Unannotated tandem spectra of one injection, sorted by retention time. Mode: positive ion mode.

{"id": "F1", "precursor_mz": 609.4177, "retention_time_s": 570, "mz": [84.995, 144.076, 159.093, 177.069, 177.143, 195.155, 213.145, 297.195, 309.209, 338.175, 339.181, 340.186, 355.179, 356.182, 357.188, 607.413, 607.480, 609.424], "i": [6, 2, 2, 3, 3, 4, 2, 13, 2, 13, 8, 2, 100, 16, 3, 4, 2, 12]}

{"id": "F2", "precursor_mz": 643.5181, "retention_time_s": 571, "mz": [262.239, 263.242, 264.255, 280.250, 281.254, 339.183, 355.180, 355.215, 357.194, 500.480, 501.482, 502.492, 518.491, 519.493, 520.503, 583.431, 641.423, 641.454], "i": [70, 16, 6, 25, 6, 9, 8, 9, 6, 100, 35, 14, 92, 38, 12, 7, 15, 15]}

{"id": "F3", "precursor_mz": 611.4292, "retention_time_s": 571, "mz": [84.994, 109.070, 144.076, 177.068, 177.142, 195.155, 239.219, 257.233, 297.193, 338.176, 339.181, 355.179, 356.183, 357.190, 608.670, 609.348, 609.426, 611.437], "i": [7, 2, 2, 2, 2, 3, 2, 2, 11, 6, 4, 100, 24, 6, 2, 2, 9, 19]}

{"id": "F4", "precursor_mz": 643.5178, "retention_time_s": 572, "mz": [262.239, 263.242, 264.253, 280.250, 337.167, 339.182, 341.198, 343.215, 355.180, 356.182, 357.193, 500.479, 501.483, 502.492, 518.491, 519.495, 520.502, 641.455], "i": [72, 13, 8, 29, 9, 11, 9, 7, 27, 7, 7, 100, 38, 15, 100, 38, 15, 26]}

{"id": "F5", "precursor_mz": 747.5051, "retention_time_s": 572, "mz": [124.972, 184.052, 185.056, 186.059, 313.264, 314.262, 428.370, 491.261, 492.262, 497.306, 498.312, 603.531, 728.506, 744.594, 745.506, 745.592, 747.506], "i": [1, 90, 6, 1, 2, 1, 1, 7, 2, 13, 4, 1, 1, 6, 2, 4, 100]}

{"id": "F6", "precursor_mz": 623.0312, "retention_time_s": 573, "mz": [289.932, 331.944, 339.186, 341.199, 351.953, 355.178, 356.183, 393.965, 413.971, 415.966, 455.982, 475.990, 477.985, 540.005, 541.006, 558.017, 621.450, 623.033], "i": [6, 8, 9, 8, 7, 57, 10, 21, 14, 12, 17, 13, 33, 90, 13, 23, 8, 100]}

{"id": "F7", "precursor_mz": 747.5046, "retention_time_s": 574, "mz": [124.971, 135.090, 184.052, 185.055, 239.220, 313.263, 314.266, 475.322, 491.256, 492.262, 493.271, 497.306, 498.309, 499.314, 744.593, 745.515, 745.590, 747.505], "i": [1, 1, 32, 2, 1, 2, 1, 1, 6, 2, 1, 16, 5, 1, 2, 1, 1, 100]}

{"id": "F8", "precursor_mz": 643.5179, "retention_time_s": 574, "mz": [262.239, 263.241, 264.254, 280.250, 325.203, 339.182, 341.199, 343.214, 355.179, 356.182, 357.194, 500.479, 501.482, 502.492, 518.491, 519.494, 520.501, 641.449], "i": [59, 16, 10, 25, 8, 14, 8, 13, 36, 10, 8, 93, 36, 17, 100, 37, 18, 31]}

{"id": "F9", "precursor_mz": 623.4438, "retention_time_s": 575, "mz": [84.995, 331.943, 338.213, 339.183, 341.200, 351.953, 355.179, 393.963, 413.972, 415.966, 455.982, 475.990, 477.986, 540.004, 541.005, 558.017, 621.443, 623.443], "i": [2, 2, 2, 5, 1, 3, 4, 3, 3, 3, 4, 4, 8, 20, 3, 7, 2, 100]}

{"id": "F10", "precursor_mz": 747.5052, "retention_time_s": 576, "mz": [86.062, 184.052, 185.056, 186.056, 313.263, 353.296, 428.370, 491.259, 497.308, 498.309, 603.536, 744.592, 745.510, 745.590, 747.505], "i": [1, 100, 8, 1, 1, 1, 1, 5, 6, 2, 1, 7, 2, 4, 49]}

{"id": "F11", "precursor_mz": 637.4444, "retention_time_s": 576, "mz": [84.995, 121.073, 145.075, 171.094, 175.090, 177.069, 199.129, 266.158, 323.189, 339.182, 355.179, 356.182, 357.191, 383.214, 634.478, 634.517, 635.435, 637.439], "i": [2, 2, 3, 3, 3, 3, 2, 2, 2, 5, 100, 23, 6, 2, 3, 2, 3, 13]}

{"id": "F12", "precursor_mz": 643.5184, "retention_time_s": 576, "mz": [262.238, 263.241, 264.253, 280.250, 339.184, 341.199, 343.215, 355.179, 356.183, 357.192, 500.480, 501.484, 502.493, 518.491, 519.494, 520.504, 521.508, 641.427], "i": [64, 13, 13, 30, 21, 9, 7, 19, 7, 7, 89, 37, 20, 100, 32, 27, 7, 33]}

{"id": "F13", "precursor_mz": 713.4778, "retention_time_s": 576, "mz": [157.078, 177.070, 184.052, 299.152, 355.179, 356.183, 357.185, 381.269, 711.484, 713.479], "i": [1, 1, 11, 1, 100, 26, 3, 1, 2, 7]}

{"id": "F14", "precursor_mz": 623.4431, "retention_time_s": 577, "mz": [84.994, 189.143, 331.946, 339.182, 351.949, 353.202, 355.178, 393.963, 413.973, 415.965, 455.983, 475.988, 477.985, 540.003, 541.006, 558.015, 621.438, 623.444], "i": [9, 7, 12, 8, 9, 7, 13, 23, 17, 11, 20, 20, 36, 100, 10, 28, 11, 99]}

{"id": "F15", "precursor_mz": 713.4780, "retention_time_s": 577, "mz": [161.106, 184.052, 203.122, 315.182, 325.268, 339.186, 349.190, 353.165, 355.178, 356.182, 357.191, 710.499, 710.539, 710.624, 711.480, 711.527, 711.625, 713.478], "i": [3, 54, 3, 3, 3, 3, 5, 3, 100, 21, 6, 3, 5, 3, 8, 5, 4, 14]}

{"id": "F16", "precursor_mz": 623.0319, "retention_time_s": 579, "mz": [84.994, 289.928, 331.943, 339.184, 341.199, 351.950, 355.179, 393.963, 413.968, 415.967, 455.983, 475.990, 477.985, 540.005, 541.006, 558.015, 621.416, 623.032], "i": [7, 6, 10, 7, 7, 5, 10, 16, 11, 10, 16, 20, 35, 82, 13, 27, 7, 100]}

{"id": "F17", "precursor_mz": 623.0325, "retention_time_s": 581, "mz": [84.994, 189.143, 289.928, 339.182, 341.198, 351.950, 355.179, 355.213, 393.965, 413.974, 415.967, 455.984, 475.988, 477.984, 540.003, 541.007, 558.013, 623.031], "i": [7, 5, 5, 11, 5, 7, 8, 5, 16, 12, 11, 15, 16, 33, 75, 12, 30, 100]}

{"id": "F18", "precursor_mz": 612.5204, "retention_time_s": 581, "mz": [84.995, 175.089, 195.152, 297.194, 298.198, 316.252, 338.176, 339.181, 341.200, 355.178, 356.181, 357.192, 359.212, 609.427, 609.507, 610.435, 610.502, 612.522], "i": [13, 7, 7, 27, 8, 9, 11, 9, 7, 85, 14, 9, 8, 25, 34, 16, 16, 100]}

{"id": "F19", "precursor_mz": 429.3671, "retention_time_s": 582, "mz": [135.053, 137.068, 149.071, 159.092, 163.088, 165.068, 166.071, 175.090, 177.068, 187.089, 189.108, 191.087, 201.108, 205.103, 215.124, 219.118, 233.137, 429.367], "i": [5, 6, 13, 4, 17, 100, 13, 5, 17, 4, 4, 16, 5, 15, 4, 7, 7, 14]}

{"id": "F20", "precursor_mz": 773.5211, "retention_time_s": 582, "mz": [184.052, 185.053, 223.044, 284.996, 299.051, 341.011, 355.061, 356.063, 359.020, 371.096, 429.085, 497.308, 517.277, 518.275, 770.549, 771.558, 771.611, 773.520], "i": [99, 5, 4, 3, 7, 3, 17, 4, 7, 6, 3, 14, 7, 3, 4, 7, 6, 100]}

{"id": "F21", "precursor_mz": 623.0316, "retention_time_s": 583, "mz": [84.994, 331.943, 339.184, 355.178, 355.213, 393.963, 413.971, 415.965, 455.984, 457.977, 475.993, 477.984, 540.004, 541.008, 558.016, 621.403, 621.450, 623.032], "i": [10, 7, 9, 12, 8, 20, 8, 8, 14, 5, 12, 25, 81, 8, 26, 6, 10, 100]}

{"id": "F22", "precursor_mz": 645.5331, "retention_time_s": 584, "mz": [262.238, 263.241, 264.254, 265.257, 280.250, 281.251, 341.198, 355.179, 500.480, 501.482, 502.495, 503.498, 518.490, 519.494, 520.505, 521.510, 642.471, 643.438], "i": [65, 12, 72, 15, 49, 9, 13, 21, 83, 37, 91, 36, 87, 28, 100, 33, 15, 35]}

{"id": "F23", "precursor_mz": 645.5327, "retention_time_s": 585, "mz": [262.238, 264.253, 265.258, 280.250, 339.182, 355.179, 356.185, 357.192, 500.479, 501.483, 502.495, 503.500, 518.491, 519.491, 520.505, 521.509, 642.462, 643.442], "i": [65, 90, 17, 50, 16, 13, 12, 11, 71, 23, 100, 35, 84, 30, 98, 38, 13, 41]}

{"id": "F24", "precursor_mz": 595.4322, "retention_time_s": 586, "mz": [237.056, 237.092, 323.185, 325.202, 337.163, 338.167, 339.183, 340.185, 341.198, 342.203, 343.214, 479.326, 497.394, 579.433, 592.672, 593.327, 593.415, 595.432], "i": [4, 20, 5, 12, 25, 5, 100, 23, 23, 5, 18, 4, 4, 4, 6, 5, 78, 67]}

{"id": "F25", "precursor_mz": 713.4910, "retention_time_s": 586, "mz": [184.052, 213.108, 349.188, 355.178, 356.184, 369.196, 370.201, 428.368, 429.224, 585.522, 586.523, 710.520, 710.575, 710.629, 711.471, 711.535, 711.624, 713.497], "i": [44, 6, 10, 79, 19, 13, 6, 7, 6, 16, 6, 9, 7, 8, 18, 15, 8, 100]}

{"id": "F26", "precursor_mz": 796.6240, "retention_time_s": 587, "mz": [86.062, 104.076, 124.971, 132.075, 184.052, 185.056, 794.611, 796.620], "i": [1, 9, 2, 2, 100, 6, 1, 8]}

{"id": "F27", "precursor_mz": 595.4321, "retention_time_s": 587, "mz": [119.058, 133.073, 147.092, 323.188, 324.195, 325.202, 337.167, 339.183, 340.187, 341.199, 343.214, 497.395, 579.436, 592.491, 592.677, 593.416, 593.495, 595.431], "i": [5, 5, 6, 5, 4, 34, 21, 83, 17, 43, 12, 9, 8, 6, 8, 49, 8, 100]}

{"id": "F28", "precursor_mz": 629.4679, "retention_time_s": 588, "mz": [84.995, 323.188, 325.200, 327.219, 339.186, 341.198, 342.202, 343.215, 355.179, 357.199, 371.212, 373.227, 374.231, 626.430, 626.532, 627.445, 627.541, 629.470], "i": [8, 7, 9, 9, 16, 22, 8, 14, 10, 17, 15, 58, 11, 27, 45, 77, 22, 100]}

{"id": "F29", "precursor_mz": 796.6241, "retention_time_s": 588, "mz": [86.062, 104.076, 105.079, 124.971, 132.074, 184.052, 185.055, 186.057, 794.589, 796.618], "i": [2, 11, 1, 2, 4, 100, 8, 1, 1, 8]}

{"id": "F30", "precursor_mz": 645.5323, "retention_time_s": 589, "mz": [262.239, 264.254, 265.258, 280.250, 323.187, 339.181, 341.196, 343.216, 500.480, 501.482, 502.495, 503.500, 518.490, 519.493, 520.505, 521.511, 642.453, 643.469], "i": [35, 63, 15, 40, 12, 11, 13, 31, 40, 20, 96, 34, 50, 14, 100, 30, 28, 32]}

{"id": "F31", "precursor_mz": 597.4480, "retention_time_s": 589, "mz": [313.264, 314.265, 321.231, 337.170, 338.170, 339.184, 339.279, 340.190, 341.198, 342.200, 343.214, 345.229, 429.332, 577.524, 594.419, 595.432, 595.546, 597.449], "i": [8, 3, 3, 4, 5, 14, 10, 4, 23, 5, 12, 3, 3, 3, 26, 63, 3, 100]}

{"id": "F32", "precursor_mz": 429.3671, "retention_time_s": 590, "mz": [135.054, 137.069, 149.071, 151.051, 163.088, 165.068, 166.071, 167.047, 175.090, 177.069, 179.085, 189.106, 191.085, 201.107, 205.103, 219.119, 233.137, 429.368], "i": [5, 5, 15, 4, 18, 100, 11, 6, 5, 14, 4, 4, 18, 5, 15, 8, 5, 15]}

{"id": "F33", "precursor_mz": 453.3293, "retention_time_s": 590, "mz": [101.030, 139.010, 177.065, 187.015, 188.019, 189.022, 205.029, 209.064, 223.077, 451.188, 451.225, 453.329], "i": [1, 1, 2, 100, 14, 1, 6, 1, 1, 2, 2, 13]}

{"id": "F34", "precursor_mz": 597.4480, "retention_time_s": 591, "mz": [133.074, 289.164, 297.172, 311.189, 313.261, 323.184, 325.199, 338.174, 339.182, 339.280, 341.198, 342.201, 343.217, 553.420, 594.421, 594.547, 595.432, 597.447], "i": [2, 2, 2, 2, 5, 3, 3, 2, 6, 3, 21, 4, 7, 3, 12, 3, 25, 100]}

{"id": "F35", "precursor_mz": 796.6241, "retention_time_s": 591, "mz": [104.076, 124.972, 132.074, 184.052, 185.055, 794.602], "i": [7, 1, 4, 100, 6, 2]}

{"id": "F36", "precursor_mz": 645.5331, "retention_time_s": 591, "mz": [262.240, 264.253, 265.258, 280.249, 339.183, 341.199, 343.216, 500.480, 501.486, 502.496, 503.498, 518.492, 519.494, 520.507, 521.510, 522.514, 642.465, 643.449], "i": [33, 72, 14, 41, 15, 11, 34, 46, 19, 99, 42, 57, 17, 100, 41, 11, 15, 28]}

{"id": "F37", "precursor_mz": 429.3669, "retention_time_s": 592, "mz": [135.053, 137.069, 149.071, 159.093, 163.088, 164.093, 165.068, 166.071, 175.089, 177.070, 177.106, 187.091, 191.086, 201.107, 205.103, 219.120, 233.136, 429.366], "i": [3, 5, 14, 4, 15, 4, 100, 10, 6, 18, 3, 4, 13, 4, 16, 8, 4, 13]}

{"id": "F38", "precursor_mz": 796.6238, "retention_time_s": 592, "mz": [86.062, 104.076, 124.972, 132.074, 184.052, 185.055, 793.542, 793.592, 794.615, 796.619], "i": [1, 7, 2, 3, 100, 7, 1, 1, 1, 10]}

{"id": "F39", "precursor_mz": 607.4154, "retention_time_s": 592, "mz": [109.071, 159.094, 173.110, 175.092, 186.046, 309.207, 310.210, 319.215, 321.173, 327.217, 337.168, 338.173, 339.178, 340.184, 355.180, 604.464, 605.454, 607.423], "i": [1, 2, 2, 2, 2, 59, 13, 2, 5, 3, 100, 36, 10, 2, 2, 4, 28, 21]}

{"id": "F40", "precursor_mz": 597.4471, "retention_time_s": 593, "mz": [131.057, 135.090, 199.130, 277.127, 313.263, 325.206, 339.181, 339.283, 341.199, 342.200, 343.214, 344.218, 345.224, 594.426, 594.548, 595.340, 595.431, 597.447], "i": [3, 3, 3, 4, 5, 6, 15, 4, 22, 6, 19, 3, 3, 8, 9, 4, 54, 100]}

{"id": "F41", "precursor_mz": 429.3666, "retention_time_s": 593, "mz": [135.053, 149.071, 159.093, 163.088, 164.092, 165.068, 166.071, 175.090, 177.069, 177.104, 179.085, 187.089, 191.087, 205.104, 215.126, 219.120, 233.137, 429.365], "i": [3, 12, 4, 17, 3, 100, 11, 7, 20, 3, 4, 4, 15, 19, 4, 7, 4, 11]}

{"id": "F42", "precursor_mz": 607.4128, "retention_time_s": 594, "mz": [145.075, 147.092, 149.072, 175.089, 186.045, 309.207, 310.211, 311.211, 321.171, 322.176, 337.168, 338.173, 339.181, 353.198, 355.181, 604.464, 605.456, 607.417], "i": [3, 3, 3, 2, 2, 100, 27, 4, 9, 3, 75, 33, 14, 3, 3, 6, 29, 20]}

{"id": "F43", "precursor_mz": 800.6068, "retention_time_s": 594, "mz": [104.076, 132.075, 178.087, 184.052, 185.055, 186.057, 285.227, 472.358, 474.160, 524.200, 525.200, 796.573, 796.626, 797.576, 797.626, 798.586, 798.624, 800.606], "i": [16, 5, 2, 75, 12, 2, 2, 1, 4, 8, 3, 2, 1, 9, 8, 4, 4, 100]}

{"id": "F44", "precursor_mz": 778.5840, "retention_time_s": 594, "mz": [147.090, 175.128, 184.052, 185.057, 203.159, 309.212, 335.208, 337.166, 338.174, 607.416, 639.536, 640.538, 774.648, 775.549, 775.649, 776.573, 776.601, 778.585], "i": [2, 3, 56, 3, 3, 3, 3, 15, 4, 4, 13, 8, 3, 10, 6, 10, 11, 100]}

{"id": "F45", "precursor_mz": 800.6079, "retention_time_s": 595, "mz": [86.061, 104.076, 105.079, 124.971, 132.075, 178.086, 184.052, 185.055, 186.057, 313.265, 524.203, 544.363, 796.576, 797.578, 797.622, 798.574, 798.637, 800.607], "i": [2, 25, 2, 2, 8, 2, 79, 11, 2, 2, 3, 2, 1, 8, 7, 4, 4, 100]}

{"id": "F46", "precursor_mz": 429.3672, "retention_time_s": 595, "mz": [121.070, 135.054, 149.071, 163.087, 165.068, 166.072, 167.048, 175.091, 177.070, 177.105, 181.064, 191.087, 192.089, 205.103, 219.121, 233.136, 427.288, 429.368], "i": [4, 5, 16, 26, 100, 11, 4, 4, 23, 7, 4, 14, 5, 13, 7, 7, 7, 14]}

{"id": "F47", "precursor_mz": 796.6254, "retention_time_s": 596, "mz": [86.063, 104.076, 124.971, 132.076, 184.052, 185.055, 793.576, 794.567, 794.600], "i": [1, 6, 1, 3, 100, 7, 2, 1, 1]}

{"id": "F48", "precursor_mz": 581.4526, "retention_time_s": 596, "mz": [93.037, 119.057, 135.091, 159.091, 161.111, 307.191, 308.197, 323.188, 325.203, 326.207, 327.217, 578.427, 578.584, 578.661, 579.351, 579.434, 579.596, 581.452], "i": [2, 2, 2, 2, 2, 4, 2, 6, 100, 27, 11, 9, 4, 2, 3, 13, 2, 55]}

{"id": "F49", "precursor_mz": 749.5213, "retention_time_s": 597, "mz": [104.076, 184.052, 185.024, 185.055, 239.222, 309.233, 313.262, 314.265, 361.263, 428.367, 493.273, 494.273, 497.306, 498.309, 499.314, 746.588, 747.583, 749.520], "i": [1, 6, 1, 1, 1, 1, 2, 1, 1, 1, 7, 2, 16, 3, 1, 2, 1, 100]}

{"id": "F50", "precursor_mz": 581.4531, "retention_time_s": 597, "mz": [119.057, 121.072, 145.075, 147.090, 157.076, 161.107, 282.266, 323.190, 325.203, 326.206, 327.218, 328.223, 578.428, 578.585, 578.660, 579.435, 579.597, 581.450], "i": [3, 3, 2, 2, 3, 2, 3, 9, 100, 18, 17, 4, 21, 8, 2, 29, 2, 61]}

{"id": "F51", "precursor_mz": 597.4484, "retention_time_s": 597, "mz": [121.072, 323.187, 325.209, 339.183, 340.185, 341.198, 342.204, 343.214, 344.214, 345.229, 483.383, 497.357, 581.460, 594.421, 594.542, 595.297, 595.432, 597.448], "i": [2, 2, 2, 32, 8, 16, 4, 16, 3, 3, 3, 2, 2, 3, 5, 2, 62, 100]}

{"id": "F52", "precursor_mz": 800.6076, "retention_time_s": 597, "mz": [86.062, 104.076, 105.078, 124.974, 132.076, 178.085, 184.052, 185.057, 186.056, 340.218, 358.231, 524.201, 796.574, 796.626, 797.583, 798.578, 798.638, 800.607], "i": [2, 20, 2, 1, 10, 3, 73, 10, 2, 1, 1, 2, 2, 1, 14, 6, 5, 100]}

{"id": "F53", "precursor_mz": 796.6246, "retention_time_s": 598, "mz": [104.075, 124.972, 132.075, 178.086, 184.052, 185.055, 737.550, 793.570, 794.608, 796.619], "i": [8, 1, 3, 1, 100, 7, 1, 1, 2, 11]}

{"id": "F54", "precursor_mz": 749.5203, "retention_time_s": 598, "mz": [104.075, 184.052, 185.054, 239.223, 309.231, 313.263, 314.265, 361.267, 383.360, 475.326, 493.274, 494.278, 497.304, 498.310, 499.311, 746.570, 747.559, 749.520], "i": [1, 5, 1, 1, 1, 2, 1, 1, 1, 1, 8, 2, 19, 5, 1, 2, 2, 100]}

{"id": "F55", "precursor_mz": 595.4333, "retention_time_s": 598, "mz": [121.072, 133.073, 175.089, 297.173, 317.199, 321.171, 325.206, 339.182, 340.188, 341.200, 343.214, 553.420, 577.420, 592.423, 592.674, 593.416, 593.676, 595.433], "i": [1, 1, 2, 2, 3, 1, 2, 24, 6, 6, 3, 2, 2, 1, 2, 6, 2, 100]}

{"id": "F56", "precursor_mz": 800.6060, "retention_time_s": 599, "mz": [86.061, 104.076, 124.972, 132.074, 178.086, 184.052, 185.055, 186.057, 358.229, 472.359, 474.162, 796.572, 796.627, 797.586, 797.622, 798.585, 798.632, 800.606], "i": [2, 17, 2, 7, 1, 72, 11, 3, 1, 1, 2, 1, 2, 12, 11, 6, 5, 100]}

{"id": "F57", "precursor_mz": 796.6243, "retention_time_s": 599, "mz": [86.062, 104.076, 124.972, 132.074, 184.052, 185.055, 793.539, 793.594, 794.599], "i": [2, 8, 2, 4, 100, 6, 1, 1, 1]}

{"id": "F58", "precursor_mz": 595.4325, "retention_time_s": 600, "mz": [133.076, 161.072, 283.154, 321.170, 325.203, 335.246, 339.183, 340.186, 341.197, 343.212, 577.425, 578.423, 579.431, 592.425, 593.422, 593.679, 595.433], "i": [1, 1, 1, 1, 1, 1, 7, 2, 2, 1, 2, 1, 1, 1, 1, 1, 100]}

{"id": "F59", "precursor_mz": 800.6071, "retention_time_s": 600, "mz": [86.062, 87.066, 104.076, 105.079, 132.075, 178.083, 184.052, 185.055, 186.055, 355.185, 389.254, 476.176, 796.586, 797.574, 797.634, 798.574, 798.627, 800.607], "i": [2, 1, 18, 1, 9, 1, 82, 11, 3, 1, 2, 1, 3, 13, 12, 6, 5, 100]}

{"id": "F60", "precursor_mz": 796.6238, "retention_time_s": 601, "mz": [104.076, 124.972, 132.075, 184.052, 185.055, 737.553, 793.534, 793.589, 794.607], "i": [6, 1, 3, 100, 7, 1, 1, 2, 1]}

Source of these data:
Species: Sarcophyton trocheliophorum
Acquired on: maXis
Preparation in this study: Dried coral extracted with dichloromethane-methanol (1:1); reverse phase C18 LC, ESI positive, maXis QTOF; technical replicates and duplicate injections; internal standard added.
This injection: extract: dichloromethane-methanol (1:1); setting: West Channel; material: soft coral crude extract; latitude and longitude as deposited: 7.54 N, 134.47 E; method: C18 reverse phase, ESI positive, maXis
Data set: Sarcophyton coral samples from Palau
Repository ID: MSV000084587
